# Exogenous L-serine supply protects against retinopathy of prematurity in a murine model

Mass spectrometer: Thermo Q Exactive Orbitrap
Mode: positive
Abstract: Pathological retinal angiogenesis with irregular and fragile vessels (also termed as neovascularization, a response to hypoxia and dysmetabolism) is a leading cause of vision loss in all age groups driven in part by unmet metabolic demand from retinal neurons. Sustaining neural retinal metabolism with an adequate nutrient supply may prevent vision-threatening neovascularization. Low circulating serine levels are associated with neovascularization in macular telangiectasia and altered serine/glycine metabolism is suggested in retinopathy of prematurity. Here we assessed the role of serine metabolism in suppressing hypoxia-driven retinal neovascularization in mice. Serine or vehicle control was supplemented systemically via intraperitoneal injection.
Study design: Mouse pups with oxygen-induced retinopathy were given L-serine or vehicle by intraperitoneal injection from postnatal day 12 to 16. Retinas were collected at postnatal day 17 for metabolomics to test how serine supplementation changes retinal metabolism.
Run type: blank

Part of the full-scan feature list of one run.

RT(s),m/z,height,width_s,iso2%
204,281.026,4.3e4,5,-
204,177.054,4.1e4,7,-
204,212.164,3.9e4,7,-
204,266.171,3.9e4,5,-
204,235.179,3.5e4,7,-
204,185.116,3.2e4,20,-
204,249.024,2.6e4,16,-
204,230.174,2.0e4,5,-
204,180.101,2.0e4,16,-
204,215.127,1.9e4,12,-
204,169.122,1.9e4,29,-
204,201.111,1.8e4,9,-
204,387.009,1.6e4,7,-
204,85.065,1.2e4,45,-
204,131.070,1.2e4,12,-
204,230.139,1.2e4,15,-
204,200.127,1.2e4,41,-
204,181.085,1.1e4,20,-
204,273.060,9.5e3,13,-
205,117.105,2.9e4,12,-
205,476.305,2.8e4,5,-
205,315.299,2.7e4,6,-
205,218.211,2.4e4,9,-
205,432.279,2.2e4,5,-
205,156.101,2.1e4,20,-
205,267.179,1.9e4,12,-
205,520.330,1.8e4,5,-
205,564.356,1.7e4,5,-
205,324.146,1.6e4,14,-
205,231.169,1.4e4,10,-
205,223.153,1.3e4,13,-
205,144.102,1.2e4,24,-
205,245.185,1.2e4,9,-
205,273.039,1.1e4,123,-
206,192.887,4.4e4,28,-
206,322.846,3.1e4,28,-
206,135.101,2.8e4,17,-
206,388.252,2.2e4,21,-
206,137.107,1.7e4,22,-
206,151.032,1.4e4,9,-
206,210.898,1.4e4,24,-
206,540.328,1.4e4,8,-
206,184.060,1.3e4,14,-
206,136.075,1.2e4,45,-
206,207.148,1.2e4,10,-
206,212.896,1.1e4,25,-
206,151.086,1.0e4,15,-
206,196.883,9.7e3,20,-
206,562.340,9.4e3,9,-
206,121.076,8.1e3,14,-
206,236.909,8.0e3,7,-
207,170.092,4.4e4,5,-
207,141.077,3.9e4,5,-
207,179.092,3.8e4,12,-
207,153.077,3.6e4,5,-
207,149.082,3.6e4,5,-
207,115.087,3.4e4,5,-
207,89.035,3.3e4,5,-
207,165.076,3.0e4,12,-
207,169.071,2.9e4,11,-
207,96.056,2.6e4,7,-
207,127.050,2.6e4,7,-
207,141.065,2.6e4,12,-
207,187.003,2.4e4,11,-
207,139.086,2.3e4,7,-
207,134.071,2.3e4,12,-
207,148.086,2.0e4,13,-
207,164.093,1.7e4,11,-
207,150.066,1.7e4,9,-
207,128.045,1.6e4,14,-
209,194.885,4.3e4,28,-
209,132.964,3.2e4,28,-
209,265.163,2.7e4,22,-
209,125.060,2.6e4,14,-
209,221.896,1.7e4,24,-
209,82.066,1.5e4,98,-
209,83.086,8.5e3,25,-
210,190.050,4.3e4,120,-
210,263.037,3.6e4,119,-
210,145.979,3.5e4,343,-
210,235.060,2.5e4,44,-
210,140.107,2.5e4,29,-
210,326.842,1.8e4,28,-
210,154.086,1.7e4,48,-
210,191.110,1.7e4,29,-
210,169.133,1.2e4,24,-
210,297.021,1.1e4,22,-
210,238.913,8.6e3,7,-
210,225.998,8.4e3,14,-
210,152.070,8.3e3,5,-
210,140.070,8.0e3,28,-
210,148.096,7.6e3,20,-
210,122.058,7.5e3,60,-
210,122.105,6.8e3,32,-
211,213.072,1.0e4,21,-
211,206.024,9.5e3,122,-
211,220.990,7.3e3,14,-
213,168.991,1.1e4,7,-
213,204.043,8.3e3,39,-
214,111.080,1.7e4,22,-
214,143.106,1.2e4,24,-
214,172.169,6.4e3,8,-
215,174.148,1.8e4,37,-
215,152.106,1.2e4,35,-
215,170.080,9.6e3,16,-
215,74.072,7.1e3,24,-
215,158.081,5.9e3,7,-
217,344.226,3.4e4,32,-
217,168.992,3.1e4,9,-
217,229.914,2.5e4,10,-
217,128.953,1.8e4,26,-
217,351.906,1.8e4,9,-
217,348.900,1.4e4,12,-
217,327.200,1.3e4,22,-
217,400.894,1.3e4,10,-
217,334.959,1.1e4,7,-
217,286.979,1.1e4,24,-
217,135.013,9.0e3,8,-
217,95.049,7.4e3,81,-
217,242.972,6.7e3,16,-
217,89.108,6.1e3,18,-
217,99.044,5.5e3,21,-
218,144.950,4.4e4,10,-
218,349.908,3.1e4,9,-
218,183.988,2.9e4,13,-
218,179.127,2.3e4,16,-
218,274.935,2.0e4,13,-
218,146.948,2.0e4,39,-
218,157.169,1.9e4,60,-
218,303.996,1.3e4,12,-
218,209.137,1.2e4,57,-
218,231.912,9.7e3,10,-
218,184.920,9.4e3,14,-
218,166.985,9.2e3,10,-
218,84.681,8.0e3,8,-
218,78.358,8.0e3,102,-
218,292.120,7.6e3,41,-
218,234.014,7.2e3,8,-
218,199.096,6.7e3,17,-
218,244.092,5.7e3,14,-
219,116.071,3.7e4,24,-
219,317.936,3.0e4,9,35
219,168.033,1.7e4,6,-
219,359.873,1.1e4,14,-
219,114.069,1.1e4,143,-
219,171.101,9.3e3,20,-
219,345.096,8.8e3,26,-
219,305.922,8.4e3,20,-
219,751.563,8.2e3,12,-
219,432.902,7.6e3,8,-
219,90.055,7.0e3,39,-
219,132.065,6.6e3,20,-
219,167.070,6.1e3,13,-
219,211.094,6.0e3,8,-
221,217.154,3.5e4,92,-
221,207.004,1.5e4,20,-
221,177.111,1.5e4,26,-
221,225.126,7.6e3,54,-
221,121.031,7.0e3,32,-
221,150.112,6.8e3,20,-
221,186.112,6.7e3,16,-
221,121.011,6.7e3,29,-
221,176.091,6.5e3,9,-
221,142.049,5.9e3,28,-
222,183.004,2.9e4,17,-
222,124.076,1.2e4,61,-
222,106.086,1.1e4,16,-
222,361.871,1.1e4,13,-
222,133.076,1.0e4,75,-
222,226.950,1.0e4,16,-
222,172.042,7.7e3,12,-
222,224.948,7.6e3,10,-
222,129.054,6.5e3,27,-
222,112.039,6.2e3,32,-
223,144.138,8.1e3,33,-
223,169.122,5.6e3,24,-
224,133.105,7.9e3,22,-
224,152.070,6.8e3,21,-
226,129.102,2.1e4,21,-
226,222.052,5.9e3,7,-
228,198.052,3.9e4,16,-
228,177.102,9.9e3,19,-
228,157.085,6.3e3,22,-
228,182.117,6.0e3,22,-
230,120.056,1.9e4,15,-
230,152.128,8.9e3,13,-
230,196.884,7.8e3,69,-
230,299.099,7.6e3,27,-
230,177.054,6.5e3,20,-
230,150.054,5.9e3,8,-
231,591.494,6.8e3,24,-
231,359.024,5.6e3,16,-
232,402.107,8.3e3,16,-
234,313.272,1.5e4,65,-
234,220.990,6.5e3,11,-
234,282.047,6.3e3,15,-
235,240.151,2.6e4,29,-
235,116.063,2.1e4,33,-
235,257.954,1.2e4,221,-
235,241.103,1.1e4,64,-
